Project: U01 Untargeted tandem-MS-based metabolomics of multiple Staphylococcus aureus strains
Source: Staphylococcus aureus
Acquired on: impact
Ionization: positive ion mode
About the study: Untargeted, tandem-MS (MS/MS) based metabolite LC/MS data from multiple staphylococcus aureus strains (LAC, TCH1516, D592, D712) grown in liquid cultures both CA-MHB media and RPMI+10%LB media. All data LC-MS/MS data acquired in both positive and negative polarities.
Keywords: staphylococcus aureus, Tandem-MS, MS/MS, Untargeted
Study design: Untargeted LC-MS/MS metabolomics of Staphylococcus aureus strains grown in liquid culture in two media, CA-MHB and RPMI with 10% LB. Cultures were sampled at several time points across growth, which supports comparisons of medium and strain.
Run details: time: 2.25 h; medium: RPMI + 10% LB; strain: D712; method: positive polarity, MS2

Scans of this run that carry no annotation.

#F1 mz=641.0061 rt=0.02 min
[(167.0278 525); (304.9564 520); (352.9243 587); (401.1392 486); (406.0450 537); (438.0117 475); (455.9828 503); (459.0426 497); (474.0627 554); (602.0154 1000); (602.1814 599)]

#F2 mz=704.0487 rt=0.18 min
[(180.0998 42); (298.9814 46); (384.8764 43); (402.9572 53); (436.8169 45); (438.9848 60); (442.8571 45); (495.8706 45); (602.0231 120); (603.0353 53); (622.0482 79); (644.0151 1000); (645.0187 111); (645.3564 48)]

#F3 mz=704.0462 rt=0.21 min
[(313.0317 51); (333.9220 51); (342.0385 73); (420.3778 45); (436.0468 55); (463.0197 59); (514.0032 47); (565.9294 53); (569.8386 46); (602.0162 250); (620.7794 49); (644.0048 1000); (645.0078 178); (690.0052 68)]

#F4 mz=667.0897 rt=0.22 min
[(191.0729 71); (220.9332 31); (259.0643 34); (288.9182 33); (327.0535 151); (540.0062 63); (558.0160 45); (622.0267 1000); (623.0298 132)]

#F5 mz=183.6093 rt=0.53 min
[(83.0596 103); (91.0543 122); (93.0448 123); (94.0449 49); (95.0586 43); (110.0701 1000); (111.0718 56); (116.0706 40); (119.0479 54); (123.0457 43)]

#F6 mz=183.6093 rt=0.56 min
[(83.0590 106); (91.0504 123); (93.0437 116); (107.0494 35); (108.0508 34); (110.0699 1000); (111.0736 123); (119.0483 155); (123.0415 46); (133.0739 37); (136.0707 35); (156.0739 51)]

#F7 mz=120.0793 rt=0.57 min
[(77.0195 31); (77.0389 36); (91.0519 452); (92.0576 40); (93.0670 70); (102.0452 64); (103.0524 1000); (104.0543 252); (117.0545 34); (118.0627 185); (120.0771 194)]

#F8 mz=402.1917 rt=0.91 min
[(84.0788 323); (102.0526 523); (129.1016 695); (130.0472 871); (148.0602 1000); (171.1113 371); (230.1523 296); (235.0899 546); (240.1334 479); (245.0765 428); (258.1432 407); (355.1622 309); (356.1415 550); (373.1713 866)]

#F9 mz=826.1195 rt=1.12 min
[(188.0693 322); (189.0724 45); (205.0965 81); (622.0306 1000); (623.0334 121)]

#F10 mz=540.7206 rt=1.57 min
[(130.0489 494); (145.0595 145); (147.0759 236); (171.0730 144); (185.0525 160); (189.0835 135); (201.1214 1000); (217.0794 124); (229.1155 142); (244.0895 148); (245.0776 165); (256.0892 157); (262.1042 156); (286.1372 161)]

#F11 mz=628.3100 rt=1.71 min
[(104.0524 104); (129.1016 84); (147.1119 107); (226.1537 189); (227.1392 38); (227.1623 35); (238.1182 60); (244.1644 1000); (245.1694 126); (314.1159 335); (315.1203 48); (315.2025 105); (385.1505 36); (628.3164 765)]

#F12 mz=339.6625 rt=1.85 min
[(180.0740 125); (189.0711 89); (190.0582 178); (193.0752 102); (217.0689 93); (218.0650 104); (235.0804 1000); (236.0885 115); (244.1346 90); (294.1219 187); (304.1040 365); (305.0994 85); (322.1151 214); (323.1169 99)]

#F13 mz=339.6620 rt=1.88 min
[(110.0693 129); (130.0503 84); (134.0745 84); (147.0780 74); (180.0719 100); (181.0573 75); (189.0734 89); (190.0594 246); (217.0676 146); (235.0810 1000); (236.0863 89); (304.1019 207); (305.1094 110); (322.1181 78)]

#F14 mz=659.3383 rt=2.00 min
[(132.0753 272); (171.1129 310); (243.1080 626); (258.1073 357); (259.0880 222); (276.1188 511); (338.0958 184); (355.1212 254); (373.1362 339); (384.2212 250); (390.1604 491); (400.1812 283); (512.2819 179); (659.3395 1000)]

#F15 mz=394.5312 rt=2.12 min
[(110.0714 1000); (129.1018 286); (130.0482 274); (148.0619 301); (178.1327 471); (181.0971 139); (223.1557 943); (224.1516 176); (240.1344 228); (251.1468 453); (344.1800 166); (361.1976 358); (376.1866 183); (379.2087 276)]

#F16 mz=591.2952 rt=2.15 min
[(110.0707 322); (157.0979 222); (178.1315 288); (185.0938 417); (187.1056 257); (223.1543 910); (235.0892 386); (251.1501 532); (332.1451 1000); (333.1456 301); (361.2060 320); (411.7218 223); (424.7235 245); (591.2925 486)]

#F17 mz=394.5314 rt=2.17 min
[(84.0424 138); (110.0705 839); (129.0999 278); (130.0514 150); (148.0602 209); (178.1316 446); (223.1532 1000); (224.1552 220); (239.1508 185); (240.1302 144); (251.1487 304); (361.1978 303); (362.1974 140); (376.1934 149)]

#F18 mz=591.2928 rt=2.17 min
[(110.0715 596); (129.1015 215); (178.1315 287); (185.0897 421); (223.1539 953); (235.0890 402); (240.1302 201); (251.1472 532); (332.1458 1000); (333.1481 164); (344.1794 274); (361.1978 184); (379.2107 242); (591.3016 279)]

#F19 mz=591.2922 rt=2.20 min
[(110.0702 788); (185.0925 395); (223.1569 603); (235.0912 386); (240.1284 306); (251.1515 251); (332.1471 1000); (344.1760 257); (361.1961 218); (362.1992 206); (379.2021 261); (424.7140 230); (484.2103 228); (591.2925 347)]

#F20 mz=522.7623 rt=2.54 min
[(129.1006 509); (148.0576 272); (157.0952 229); (185.0904 501); (235.0907 744); (240.1340 657); (242.1482 323); (332.1429 1000); (344.1436 235); (373.1644 354); (472.2367 404); (483.2188 209); (484.2114 223); (501.2295 242)]

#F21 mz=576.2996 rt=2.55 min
[(110.0697 180); (155.0911 99); (217.1164 905); (235.1155 298); (259.1357 108); (266.1227 387); (314.1685 1000); (315.1662 206); (331.1581 119); (363.1756 379); (405.7228 99); (428.2109 193); (500.2346 123); (573.3132 96)]

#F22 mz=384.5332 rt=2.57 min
[(101.0690 114); (110.0692 1000); (155.0904 432); (166.0566 108); (207.1191 154); (208.1046 112); (217.1134 125); (221.0988 122); (235.1147 328); (249.0963 213); (259.1303 209); (266.1213 559); (315.1450 115); (363.1715 245)]

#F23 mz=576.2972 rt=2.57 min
[(110.0692 138); (155.0899 206); (217.1159 750); (235.1176 306); (266.1211 372); (314.1682 1000); (315.1498 158); (315.1666 152); (363.1754 375); (391.1672 111); (419.7143 104); (428.2129 137); (500.2309 144); (573.3114 115)]

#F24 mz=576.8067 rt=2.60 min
[(110.0692 132); (155.0890 154); (217.1161 749); (235.1159 257); (249.0985 110); (259.1305 119); (266.1222 346); (314.1676 1000); (315.1614 159); (331.1599 116); (363.1750 389); (419.7152 124); (428.2093 153); (500.2340 144)]

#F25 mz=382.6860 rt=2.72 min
[(110.0694 1000); (155.0927 851); (181.0942 151); (183.1468 192); (195.0729 273); (207.1228 220); (208.1049 163); (217.1168 348); (235.1190 490); (244.1646 195); (249.0952 341); (259.1349 408); (266.1227 898); (363.1754 376)]

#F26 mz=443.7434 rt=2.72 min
[(110.0692 123); (155.0898 115); (166.0608 155); (201.1228 122); (207.1254 101); (217.1160 657); (235.1171 1000); (236.1163 138); (266.1274 108); (276.1089 151); (314.1684 324); (363.1755 420); (364.1777 115); (391.1716 173)]

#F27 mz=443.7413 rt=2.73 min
[(110.0706 185); (183.1470 117); (201.1221 211); (207.1221 172); (217.1185 687); (218.1257 113); (235.1186 1000); (236.1179 125); (266.1253 179); (292.2056 136); (314.1725 333); (363.1783 446); (364.1891 106); (391.1716 238)]

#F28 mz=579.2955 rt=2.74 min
[(155.0917 89); (209.0932 77); (217.1164 1000); (218.1215 81); (226.1156 71); (235.1175 182); (266.1226 181); (314.1718 279); (315.1656 77); (337.1482 71); (354.1765 66); (363.1738 117); (469.2026 72); (579.2986 71)]

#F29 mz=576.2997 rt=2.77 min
[(120.0776 85); (155.0914 105); (209.0899 88); (217.1165 1000); (218.1213 103); (226.1169 151); (235.1178 165); (266.1215 213); (314.1694 375); (315.1642 107); (331.1572 174); (337.1496 135); (363.1787 142); (428.2128 234)]

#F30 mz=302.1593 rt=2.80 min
[(129.0983 214); (130.0518 634); (136.0727 935); (146.0560 306); (147.0735 404); (159.0908 313); (169.1362 479); (188.0694 694); (197.1266 857); (227.1023 313); (233.1262 1000); (234.1325 244); (244.1291 354); (261.1221 390)]

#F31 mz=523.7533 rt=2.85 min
[(110.0705 665); (129.1011 260); (133.0599 256); (170.0428 205); (217.1178 1000); (227.1102 518); (244.0943 177); (244.1286 155); (247.1064 140); (314.1673 279); (348.1511 336); (376.1471 228); (394.1562 928); (395.1621 244)]

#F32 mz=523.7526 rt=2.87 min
[(110.0698 545); (129.0999 314); (199.1068 175); (201.1226 547); (209.0955 194); (217.1162 943); (227.1125 440); (229.1210 244); (245.1096 1000); (259.0897 226); (314.1698 130); (358.1601 146); (394.1598 370); (443.2165 156)]

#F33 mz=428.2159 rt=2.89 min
[(110.0697 864); (155.0885 213); (166.0583 262); (217.1160 470); (235.1180 459); (252.0778 283); (259.1335 210); (266.1235 442); (269.1042 1000); (302.1462 219); (324.6528 241); (363.1779 288); (380.1709 403); (397.1640 537)]

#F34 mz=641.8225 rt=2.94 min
[(212.1024 126); (215.1377 104); (217.1163 729); (235.1193 237); (244.1280 100); (266.1225 88); (269.1056 213); (314.1690 1000); (315.1722 153); (363.1816 195); (380.1719 185); (391.1724 130); (397.1683 225); (471.2411 87)]

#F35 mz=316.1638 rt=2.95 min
[(112.0859 163); (140.0795 53); (141.1006 87); (153.0647 45); (157.1073 53); (183.1233 268); (185.0913 47); (195.0752 101); (200.1489 291); (213.0851 252); (227.1122 107); (255.1064 121); (272.1339 1000); (273.1367 146)]

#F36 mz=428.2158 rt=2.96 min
[(110.0702 828); (155.0892 289); (166.0606 248); (217.1180 588); (235.1154 426); (266.1237 518); (269.1050 1000); (296.1607 271); (302.1390 311); (324.6566 302); (363.1745 347); (380.1671 469); (391.1721 246); (397.1630 952)]

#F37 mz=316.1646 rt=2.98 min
[(112.0847 113); (141.1033 75); (153.0649 66); (157.1087 58); (183.1229 252); (185.0924 66); (195.0734 104); (200.1492 266); (212.1010 57); (213.0862 217); (227.1107 121); (255.1083 172); (272.1346 1000); (273.1338 178)]

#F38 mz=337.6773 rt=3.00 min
[(115.0815 48); (130.0478 438); (136.0733 352); (143.1157 514); (144.1200 40); (147.0747 622); (171.1108 57); (227.1003 314); (228.1073 40); (233.1263 678); (234.1290 98); (244.1262 1000); (245.1304 146); (261.1186 100)]

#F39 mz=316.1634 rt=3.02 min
[(120.0816 423); (129.1034 1000); (130.0500 221); (139.0892 224); (183.1256 300); (200.1519 366); (213.0884 221); (222.1261 353); (227.1116 228); (240.1382 375); (255.1115 181); (258.1663 176); (272.1388 996); (273.1401 209)]

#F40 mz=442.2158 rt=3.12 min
[(110.0711 928); (116.0697 422); (129.0964 551); (140.0670 518); (156.0752 435); (181.0547 681); (185.0888 389); (199.0695 587); (203.0993 693); (217.0792 1000); (227.0582 462); (227.0930 406); (235.1124 845); (245.0737 768)]

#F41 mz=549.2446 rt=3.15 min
[(101.0674 141); (183.1474 180); (195.0761 152); (213.0844 154); (226.0802 164); (229.1525 1000); (241.0794 304); (243.1072 189); (244.0904 154); (244.1248 314); (258.1059 140); (337.1146 139); (369.1393 241); (483.1801 137)]

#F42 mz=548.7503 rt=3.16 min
[(84.0436 214); (101.0698 201); (129.0632 160); (167.0784 172); (183.1487 126); (195.0753 216); (213.0869 166); (226.0808 208); (229.1520 1000); (241.0825 400); (243.1041 125); (258.1051 168); (337.1112 136); (369.1370 219)]

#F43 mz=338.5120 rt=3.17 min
[(84.0803 125); (110.0684 1000); (120.0783 164); (129.1005 184); (130.0453 104); (130.0856 222); (136.0739 135); (139.1198 118); (147.1105 208); (226.1521 107); (244.1276 163); (244.1642 398); (266.1598 117); (313.1817 84)]

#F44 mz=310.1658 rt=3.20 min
[(84.0793 180); (104.0506 152); (120.0783 419); (121.0805 91); (129.1004 283); (130.0851 354); (147.1095 542); (217.1318 441); (226.1523 177); (244.1638 1000); (245.1266 75); (245.1634 125); (251.1189 132); (300.1668 178)]

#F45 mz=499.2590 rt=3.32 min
[(110.0725 132); (155.0956 125); (191.0823 260); (217.1183 857); (266.1254 153); (314.1689 467); (318.1583 81); (346.1533 558); (347.1562 95); (363.1785 539); (364.1801 81); (446.2163 295); (474.2090 1000); (475.2126 213)]

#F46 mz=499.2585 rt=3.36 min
[(129.1029 167); (155.0906 150); (191.0799 221); (217.1169 956); (240.1343 130); (266.1218 183); (296.1604 124); (314.1715 541); (346.1504 544); (347.1551 141); (363.1772 552); (446.2181 357); (474.2096 1000); (475.2118 266)]

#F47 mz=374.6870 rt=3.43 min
[(120.0777 152); (122.0574 90); (129.0996 167); (130.0836 151); (140.0674 88); (147.1104 329); (167.0793 876); (185.0896 448); (217.1312 421); (226.1522 178); (233.0923 121); (244.1635 1000); (245.1253 113); (245.1665 123)]

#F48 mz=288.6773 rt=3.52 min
[(83.0618 99); (93.0517 53); (95.0556 57); (110.0662 1000); (111.0734 61); (116.0622 178); (126.0880 44); (138.0581 52); (178.1275 669); (179.1340 61); (206.1172 111); (223.1475 483); (224.1503 77); (251.1445 195)]

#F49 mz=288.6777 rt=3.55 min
[(86.0965 47); (95.0561 75); (110.0672 1000); (111.0706 65); (116.0687 227); (138.0640 61); (155.0899 63); (178.1315 617); (179.1346 51); (206.1294 99); (223.1531 687); (224.1576 86); (251.1491 160); (252.1460 35)]

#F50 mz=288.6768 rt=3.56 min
[(83.0592 31); (93.0429 31); (95.0602 57); (110.0701 1000); (111.0714 95); (116.0676 169); (138.0643 53); (178.1306 512); (179.1331 55); (206.1217 54); (223.1509 457); (224.1529 46); (251.1470 150)]

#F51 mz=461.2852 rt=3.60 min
[(101.0686 61); (110.0690 53); (157.0949 322); (169.1322 69); (178.1319 87); (183.1475 88); (197.1260 58); (205.0977 181); (223.1527 118); (229.1524 1000); (230.1567 109); (251.1463 54); (263.1339 291); (360.1868 193)]

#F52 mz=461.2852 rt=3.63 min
[(110.0692 236); (157.0943 287); (169.1325 137); (178.1314 123); (197.1256 133); (205.0988 187); (223.1524 258); (229.1530 1000); (230.1553 111); (251.1511 226); (263.1379 470); (264.1414 132); (360.1925 480); (361.1946 119)]

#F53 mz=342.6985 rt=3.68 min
[(86.0949 166); (102.0530 97); (133.0609 42); (170.1157 42); (183.1472 62); (197.1265 57); (213.0847 236); (215.1368 1000); (216.1403 124); (230.1108 133); (243.1316 747); (244.1341 105)]

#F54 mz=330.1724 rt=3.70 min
[(103.0531 113); (110.0696 115); (116.0716 128); (120.0799 434); (130.0479 180); (141.1027 303); (143.1163 315); (169.0943 329); (169.1335 106); (171.1107 291); (217.1327 1000); (225.0964 278); (227.0998 144); (245.1108 594)]

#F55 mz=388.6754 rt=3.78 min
[(84.0416 178); (110.0691 276); (116.0724 175); (136.0755 884); (159.0759 276); (185.0876 151); (197.1270 1000); (198.1248 231); (203.1019 535); (225.1211 780); (226.1158 161); (259.1144 181); (261.1255 143); (340.1503 297)]

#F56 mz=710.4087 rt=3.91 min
[(169.1329 188); (209.0910 239); (215.1374 1000); (227.1010 246); (272.1593 439); (280.1660 382); (326.1696 305); (385.2452 205); (393.2501 276); (421.2440 244); (439.2529 255); (478.2663 280); (496.2762 263); (710.4127 626)]

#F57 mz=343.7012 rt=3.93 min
[(112.0863 497); (127.0850 284); (154.0976 142); (155.0793 303); (157.1053 231); (169.1078 951); (186.1335 464); (197.1021 512); (214.1288 1000); (215.1288 123); (217.1322 290); (229.1515 424); (274.1548 134); (311.1771 141)]

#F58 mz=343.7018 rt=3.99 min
[(112.0850 443); (113.0695 128); (120.0781 130); (127.0842 287); (154.0940 148); (155.0809 452); (157.1071 180); (169.1074 838); (186.1342 512); (197.1017 447); (214.1284 1000); (217.1327 264); (229.1527 274); (311.1805 111)]

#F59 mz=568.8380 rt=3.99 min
[(129.1007 58); (133.0596 63); (198.1221 71); (213.0851 186); (226.1166 373); (227.1196 41); (230.1118 1000); (231.1154 110); (243.1342 47); (339.2005 210); (340.2021 40); (440.2482 39); (468.2442 314); (469.2463 86)]

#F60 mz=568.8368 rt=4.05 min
[(129.0997 73); (133.0579 51); (198.1200 71); (213.0849 217); (226.1163 499); (227.1198 61); (230.1110 1000); (231.1135 124); (243.1337 54); (339.1996 238); (440.2508 42); (468.2419 350); (469.2447 79); (553.3293 40)]

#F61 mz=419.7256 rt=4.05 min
[(127.0856 202); (133.0588 138); (155.0798 1000); (183.1473 730); (213.0857 363); (217.1315 751); (218.1356 120); (230.1110 982); (240.1684 238); (245.1271 399); (252.1332 296); (337.2204 595); (365.2162 134); (399.2005 237)]

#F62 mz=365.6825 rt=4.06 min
[(84.0833 96); (94.0633 70); (104.0487 65); (120.0793 240); (125.1015 69); (129.1012 94); (130.0832 112); (147.1105 274); (167.0802 1000); (209.1292 70); (217.1308 311); (226.1496 91); (244.1650 665); (245.1705 135)]

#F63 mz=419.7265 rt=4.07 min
[(127.0849 233); (133.0587 131); (155.0804 1000); (183.1476 660); (213.0860 358); (217.1321 771); (218.1333 143); (230.1130 866); (240.1707 227); (245.1285 420); (252.1345 412); (337.2227 417); (365.2174 176); (399.2032 283)]

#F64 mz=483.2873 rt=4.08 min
[(98.0574 80); (126.0525 71); (155.0811 92); (183.1488 211); (195.1117 140); (211.1451 351); (215.1383 1000); (216.1406 161); (230.1129 99); (294.1819 85); (308.1986 150); (312.1910 99); (391.2375 112); (409.2495 101)]

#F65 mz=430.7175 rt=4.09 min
[(86.0924 170); (120.0798 411); (155.0818 665); (183.1515 208); (213.0854 203); (217.1310 1000); (218.1367 290); (226.1505 166); (230.1120 660); (240.1617 163); (244.1674 412); (245.1290 274); (252.1332 173); (359.2047 167)]

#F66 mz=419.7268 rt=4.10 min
[(120.0782 179); (133.0613 118); (155.0807 1000); (183.1479 582); (213.0863 295); (217.1320 697); (230.1123 859); (240.1705 227); (245.1282 365); (252.1330 311); (337.2215 489); (365.2162 137); (371.2074 117); (399.2002 217)]

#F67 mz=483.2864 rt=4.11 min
[(183.1480 333); (195.1083 75); (199.1076 67); (211.1425 381); (215.1378 1000); (216.1412 144); (230.1100 83); (294.1785 119); (302.1479 59); (308.1982 259); (391.2336 102); (409.2464 197); (410.2413 82); (426.2714 82)]

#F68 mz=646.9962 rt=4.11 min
[(226.1181 417); (235.1188 474); (266.1244 298); (278.1502 331); (296.1579 299); (323.1712 359); (331.1601 482); (363.1776 519); (395.2274 339); (419.7210 451); (428.2104 1000); (468.2485 282); (616.8262 312); (628.2925 355)]

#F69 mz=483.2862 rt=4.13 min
[(120.0795 67); (126.0522 71); (183.1476 275); (195.1104 69); (199.1080 58); (211.1441 279); (215.1383 1000); (216.1422 110); (294.1808 83); (308.1967 123); (329.2182 58); (391.2389 104); (409.2393 146); (440.2510 100)]

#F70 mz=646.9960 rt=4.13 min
[(195.1117 350); (226.1169 380); (235.1189 233); (266.1263 396); (278.1501 236); (296.1599 310); (323.1706 228); (331.1578 404); (363.1745 482); (419.7241 279); (428.2136 1000); (429.2145 235); (616.8287 234); (628.2960 246)]

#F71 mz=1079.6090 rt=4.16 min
[(228.1345 78); (308.1960 133); (325.1866 81); (409.2422 102); (537.3032 97); (638.3524 244); (639.3550 95); (764.4330 95); (852.4863 877); (853.4863 416); (854.4926 116); (865.4825 295); (866.4806 143); (1079.6155 1000)]

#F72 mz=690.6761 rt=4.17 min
[(120.0794 180); (195.1104 187); (226.1166 286); (269.1037 284); (278.1481 252); (323.1696 228); (331.1594 367); (395.2267 196); (397.1645 278); (428.2132 1000); (429.2163 231); (485.2387 193); (673.3419 197); (682.3411 240)]

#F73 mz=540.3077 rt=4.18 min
[(86.0963 86); (155.1160 167); (183.1114 141); (183.1476 116); (195.1119 106); (200.1384 593); (211.1424 97); (215.1379 1000); (216.1407 117); (228.1326 102); (308.1956 139); (391.2328 98); (409.2449 154); (537.3004 85)]

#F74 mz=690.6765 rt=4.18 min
[(120.0794 161); (226.1171 267); (235.1164 144); (269.1073 281); (278.1472 224); (296.1573 172); (323.1688 198); (331.1597 503); (363.1736 182); (395.2285 157); (397.1655 179); (428.2130 1000); (429.2143 194); (485.2405 169)]

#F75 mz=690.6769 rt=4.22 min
[(120.0804 248); (195.1108 189); (226.1183 226); (269.1064 303); (278.1479 178); (296.1597 208); (323.1691 204); (331.1576 389); (380.1704 183); (395.2274 195); (397.1693 188); (428.2144 1000); (429.2206 205); (673.3461 196)]

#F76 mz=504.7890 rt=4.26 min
[(115.0836 143); (169.1312 112); (197.1267 185); (198.1225 212); (213.0842 265); (226.1167 679); (230.1116 1000); (231.1154 141); (243.1349 119); (325.1842 137); (339.2014 403); (371.1901 119); (438.2699 157); (468.2423 384)]

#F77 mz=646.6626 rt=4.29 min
[(195.1113 262); (226.1179 378); (266.1226 392); (296.1595 286); (323.1679 229); (331.1603 644); (363.1727 322); (405.7218 269); (419.7171 315); (420.2234 246); (428.2111 1000); (536.2479 305); (567.3017 241); (616.8207 235)]

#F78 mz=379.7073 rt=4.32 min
[(120.0779 214); (141.1004 99); (143.1166 164); (169.0959 112); (171.1113 170); (183.1113 166); (199.1084 408); (217.1319 1000); (218.1345 128); (227.1020 263); (229.1163 160); (245.1267 340); (268.1631 170); (344.1829 136)]

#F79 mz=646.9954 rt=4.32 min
[(120.0797 415); (226.1188 625); (230.1135 273); (266.1253 567); (278.1459 431); (323.1691 393); (331.1577 616); (363.1777 480); (395.2282 361); (419.7175 567); (428.2145 1000); (429.2134 329); (536.2479 425); (616.8294 278)]

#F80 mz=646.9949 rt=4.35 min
[(127.0844 89); (155.0801 227); (217.1329 162); (227.1006 239); (229.1534 1000); (230.1571 133); (245.1247 132); (268.1647 82); (302.1488 88); (344.1807 593); (345.1821 107); (428.2121 115); (530.2984 146); (588.3019 205)]

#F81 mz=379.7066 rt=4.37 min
[(118.0855 105); (120.0792 208); (143.1165 210); (169.1313 104); (171.1090 158); (183.1107 145); (199.1051 203); (217.1321 1000); (218.1338 104); (227.1000 277); (229.1178 157); (245.1270 279); (268.1641 124); (344.1811 166)]

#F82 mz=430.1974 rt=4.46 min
[(129.1004 202); (147.0738 149); (185.1648 175); (217.1318 200); (226.1550 331); (287.1519 190); (310.1596 241); (316.1436 392); (330.1369 144); (380.6597 1000); (381.1649 285); (382.6566 177); (423.1846 193); (430.1984 451)]

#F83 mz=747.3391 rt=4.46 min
[(129.1014 51); (147.1121 78); (173.1247 34); (226.1532 115); (229.1553 81); (232.0643 54); (244.1288 54); (244.1643 762); (245.1676 111); (357.1143 237); (358.1136 43); (476.1785 40); (488.2845 54); (747.3358 1000)]

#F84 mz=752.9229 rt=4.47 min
[(173.1248 88); (215.1369 1000); (216.1418 100); (226.1180 247); (316.1852 119); (340.1609 377); (425.2503 133); (453.2424 307); (454.2481 92); (522.2679 94); (635.3524 120); (638.3508 211); (653.3644 224); (654.3622 95)]

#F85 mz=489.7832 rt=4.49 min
[(116.0706 180); (134.0703 141); (173.1255 399); (195.1100 95); (226.1164 699); (227.1219 95); (229.1531 1000); (247.1546 273); (326.2080 382); (340.1594 677); (341.1540 109); (408.2318 113); (425.2541 177); (453.2448 208)]

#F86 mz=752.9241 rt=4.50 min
[(215.1374 1000); (216.1403 128); (226.1162 291); (316.1848 106); (340.1608 440); (425.2510 134); (453.2433 284); (537.3017 109); (620.3354 95); (635.3466 128); (636.3450 94); (638.3497 192); (653.3550 258); (654.3613 106)]

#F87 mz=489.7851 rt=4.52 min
[(116.0678 394); (134.0684 416); (173.1270 512); (183.1481 189); (203.1003 227); (226.1191 713); (229.1529 1000); (247.1540 297); (275.1500 206); (312.1704 158); (326.2047 464); (327.2070 213); (340.1589 936); (453.2455 233)]

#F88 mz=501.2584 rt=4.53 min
[(136.0751 425); (155.0806 314); (173.1250 306); (183.1475 306); (213.0859 531); (215.1378 331); (217.1318 246); (226.1188 467); (230.1120 1000); (261.1217 300); (337.2215 338); (340.1571 410); (365.2190 244); (453.2452 207)]

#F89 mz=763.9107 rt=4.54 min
[(173.1273 221); (215.1374 1000); (216.1408 105); (226.1158 382); (230.1121 97); (316.1852 100); (340.1591 252); (357.2133 155); (453.2427 290); (454.2396 97); (636.3429 114); (653.3647 158); (663.8582 282); (664.3643 193)]

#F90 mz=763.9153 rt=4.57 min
[(173.1254 245); (215.1369 1000); (216.1396 134); (226.1179 337); (244.1260 111); (316.1880 149); (340.1598 396); (357.2090 184); (453.2455 291); (638.3581 112); (653.3669 220); (663.8533 270); (664.3622 280); (664.8582 166)]

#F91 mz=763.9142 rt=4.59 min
[(173.1289 192); (198.1232 163); (215.1394 1000); (216.1410 130); (226.1175 412); (244.1286 134); (340.1579 380); (357.2138 314); (425.2499 190); (453.2446 311); (556.7944 127); (653.3631 263); (663.8521 207); (664.3557 349)]
